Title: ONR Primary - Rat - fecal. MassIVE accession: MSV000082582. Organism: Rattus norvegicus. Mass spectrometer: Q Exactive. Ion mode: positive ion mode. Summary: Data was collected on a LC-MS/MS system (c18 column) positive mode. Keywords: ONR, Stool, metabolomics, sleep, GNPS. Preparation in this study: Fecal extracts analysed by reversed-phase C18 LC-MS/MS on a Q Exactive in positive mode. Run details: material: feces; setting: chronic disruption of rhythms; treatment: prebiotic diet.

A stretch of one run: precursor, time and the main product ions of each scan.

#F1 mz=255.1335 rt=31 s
# DOMINANT
255.132
# MAJOR
123.092	209.129
# MINOR
195.113	196.096	69.034	138.055	81.034	129.055	111.044
# TRACE
83.049	156.065	70.065	101.060	140.081	85.028	55.055	167.117	109.028	109.075	150.090	196.113

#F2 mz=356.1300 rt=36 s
# DOMINANT
356.134
# MINOR
84.081	257.061	312.155
# TRACE
312.831	97.894	121.895	101.991	185.179

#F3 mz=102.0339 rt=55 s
# DOMINANT
84.960
# MINOR
56.965	71.952
# TRACE
97.008

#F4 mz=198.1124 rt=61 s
# DOMINANT
198.111
# MINOR
98.061	74.097	152.107
# TRACE
180.102	180.115	156.102	101.060	51.909

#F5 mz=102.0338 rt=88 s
# DOMINANT
84.960
# MINOR
56.965	71.952
# TRACE
97.008	74.061	60.045

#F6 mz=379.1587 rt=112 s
# DOMINANT
379.160
# MINOR
319.126	139.048	204.076
# TRACE
289.115	253.867	58.056	57.907

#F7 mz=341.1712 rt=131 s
# DOMINANT
341.170
# MINOR
205.098	241.119
# TRACE
86.097	88.104

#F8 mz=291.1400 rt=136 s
# DOMINANT
231.111
# MAJOR
291.143
# TRACE
86.096	84.081	102.011

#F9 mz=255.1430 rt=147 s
# DOMINANT
255.142
# MINOR
232.929	195.111	250.940
# TRACE
176.938	125.096	158.928	170.041	163.167	129.885	83.022	102.021	131.975

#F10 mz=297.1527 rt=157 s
# DOMINANT
297.153	237.121
# MAJOR
194.115
# MINOR
232.929	250.939
# TRACE
204.932	176.939	214.918	84.960	86.096	186.923	238.124	83.022	195.119

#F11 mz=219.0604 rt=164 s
# DOMINANT
219.061
# MAJOR
159.117
# MINOR
173.132	201.128

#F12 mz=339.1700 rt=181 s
# DOMINANT
196.096
# MAJOR
126.091	214.107	279.169	321.166	86.060
# MINOR
212.128	117.005	220.850	61.965

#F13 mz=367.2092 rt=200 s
# DOMINANT
367.209
# MINOR
85.029	331.227
# TRACE
93.069	121.065

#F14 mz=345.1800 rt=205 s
# DOMINANT
327.168
# MAJOR
345.178
# MINOR
190.084
# TRACE
328.171	202.084	178.084

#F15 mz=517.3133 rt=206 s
# DOMINANT
517.318
# MINOR
409.272	427.284
# TRACE
410.275	428.291	196.109	447.176	140.080	388.470	115.960	168.826

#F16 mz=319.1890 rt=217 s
# DOMINANT
166.086	148.076
# MAJOR
194.081
# MINOR
273.160	301.153
# TRACE
124.076	149.081	167.090	176.071	195.085	231.149

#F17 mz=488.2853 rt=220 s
# DOMINANT
196.108
# MINOR
178.098	488.289
# TRACE
110.071	184.108	197.112	345.145

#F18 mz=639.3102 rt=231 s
# DOMINANT
345.155	224.066	212.066
# MAJOR
389.144	514.229
# MINOR
470.242
# TRACE
346.159	337.150	639.313

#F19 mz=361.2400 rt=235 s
# DOMINANT
361.242
# MINOR
109.101	277.217	95.086	107.086
# TRACE
131.088	137.097	93.071	133.102	343.228	81.070	157.100	67.055	119.086	159.118	121.102	83.086	236.292	61.012	145.102

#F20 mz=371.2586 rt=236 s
# DOMINANT
353.248
# MAJOR
159.117
# MINOR
252.195	335.237	95.086	107.086	211.148	145.101	157.101	121.102	133.101	81.070
# TRACE
93.070	147.117	131.086	109.101	185.133	223.148	119.086	225.164	354.252	253.195

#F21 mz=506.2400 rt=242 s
# DOMINANT
483.227
# MAJOR
171.092
# MINOR
465.218	401.200	419.212	484.229
# TRACE
84.960	180.102	383.190	437.222	506.240	483.296	154.066	309.160	501.238

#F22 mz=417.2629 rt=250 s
# DOMINANT
381.242	399.254
# MAJOR
417.269	363.233	107.085	135.081	241.123	81.070	273.148	93.070	95.085
# MINOR
85.065	145.101	121.101	353.247	375.251	123.080	275.164	159.117	119.086	185.132	171.117

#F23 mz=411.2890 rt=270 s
# DOMINANT
411.287
# MAJOR
169.101	95.086	159.117	281.227
# MINOR
109.102	107.086	197.133	377.178	157.102	147.117	251.181	121.102	81.070	133.102	129.070	393.279	161.134	171.118	173.133	143.086
# TRACE
211.150

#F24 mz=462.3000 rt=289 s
# DOMINANT
75.027
# MAJOR
335.236
# MINOR
462.301	444.295	426.285	92.053	317.228	227.143	209.132
# TRACE
253.160	95.086	93.070	159.117	211.151	119.086	161.133

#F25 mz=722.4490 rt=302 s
# DOMINANT
180.102
# MINOR
430.267	305.186
# TRACE
168.101

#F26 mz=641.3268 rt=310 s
# DOMINANT
224.066
# MAJOR
337.150	212.066
# MINOR
315.168
# TRACE
349.149	225.069	338.153

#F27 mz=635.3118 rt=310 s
# DOMINANT
349.144
# MINOR
367.155	224.060	331.135
# TRACE
510.227	350.148	242.069	343.140	456.218	385.145	180.102

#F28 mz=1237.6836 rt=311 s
# DOMINANT
315.167	224.066
# MAJOR
202.084	337.150
# MINOR
212.066	327.168	148.073
# TRACE
316.171	349.151	619.346

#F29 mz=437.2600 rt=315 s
# DOMINANT
437.261
# MINOR
109.101	107.085	119.086
# TRACE
95.086	67.055	391.220	161.132	177.163	121.101	69.070	253.194	81.070	284.736

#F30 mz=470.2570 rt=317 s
# DOMINANT
447.242
# MAJOR
429.231
# MINOR
448.246	80.948
# TRACE
149.096
